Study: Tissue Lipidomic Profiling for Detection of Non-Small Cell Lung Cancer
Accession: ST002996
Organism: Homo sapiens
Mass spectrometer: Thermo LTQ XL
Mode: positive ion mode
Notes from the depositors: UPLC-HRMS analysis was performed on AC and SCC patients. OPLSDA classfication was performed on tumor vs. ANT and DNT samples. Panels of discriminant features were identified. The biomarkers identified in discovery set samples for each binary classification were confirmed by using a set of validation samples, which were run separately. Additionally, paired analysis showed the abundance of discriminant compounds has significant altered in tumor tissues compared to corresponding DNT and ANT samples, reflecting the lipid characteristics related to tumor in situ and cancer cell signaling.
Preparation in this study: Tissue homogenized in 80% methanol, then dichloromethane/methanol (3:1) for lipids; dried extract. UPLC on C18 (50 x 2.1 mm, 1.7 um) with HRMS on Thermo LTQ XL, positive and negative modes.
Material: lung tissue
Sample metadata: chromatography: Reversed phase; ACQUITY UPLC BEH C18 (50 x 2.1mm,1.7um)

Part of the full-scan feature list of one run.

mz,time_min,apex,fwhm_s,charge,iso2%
850.6316,13.47,4.0e6,10,1,-
744.5889,13.47,3.9e6,18,1,-
794.6050,13.47,2.9e6,9,-,-
1110.7841,13.47,1.5e6,12,-,-
812.5424,13.47,1.5e6,31,-,-
770.6049,13.47,1.4e6,24,-,-
666.5939,13.47,1.3e6,22,-,-
645.5439,13.47,1.2e6,11,-,-
745.6217,13.47,1.1e6,17,-,-
361.2731,13.47,7.7e5,8,-,-
682.6337,13.47,6.8e5,7,-,-
766.6543,13.49,7.6e6,9,1,13
849.7053,13.49,6.8e6,8,1,-
818.5904,13.49,6.8e6,30,-,-
720.5887,13.49,6.1e6,30,-,-
778.5749,13.49,3.3e6,30,1,-
776.5576,13.49,1.6e6,14,-,-
755.5742,13.49,1.6e6,30,-,-
698.6079,13.49,1.3e6,9,-,-
773.6209,13.49,1.1e6,30,-,-
718.5735,13.53,3.8e6,30,-,-
1122.7870,13.53,3.5e6,8,1,-
593.5972,13.53,3.4e6,8,1,-
622.6089,13.53,2.8e6,20,-,-
1154.8130,13.53,2.5e6,8,1,-
868.6042,13.53,2.4e6,14,1,-
687.6277,13.53,1.2e6,8,-,-
633.5802,13.53,1.1e6,14,-,-
520.5086,13.53,1.0e6,28,-,-
203.9203,13.53,9.9e5,44,-,-
771.5714,13.53,8.5e5,19,-,-
709.6450,13.53,8.2e5,18,-,-
876.6821,13.55,7.3e6,12,1,-
661.6108,13.55,6.6e6,8,1,-
774.6361,13.55,6.5e6,22,1,-
702.5428,13.55,5.9e6,31,-,-
596.5971,13.55,3.3e6,9,-,-
820.5994,13.55,2.0e6,14,-,-
673.5752,13.55,1.4e6,13,-,-
822.6356,13.55,1.3e6,19,-,-
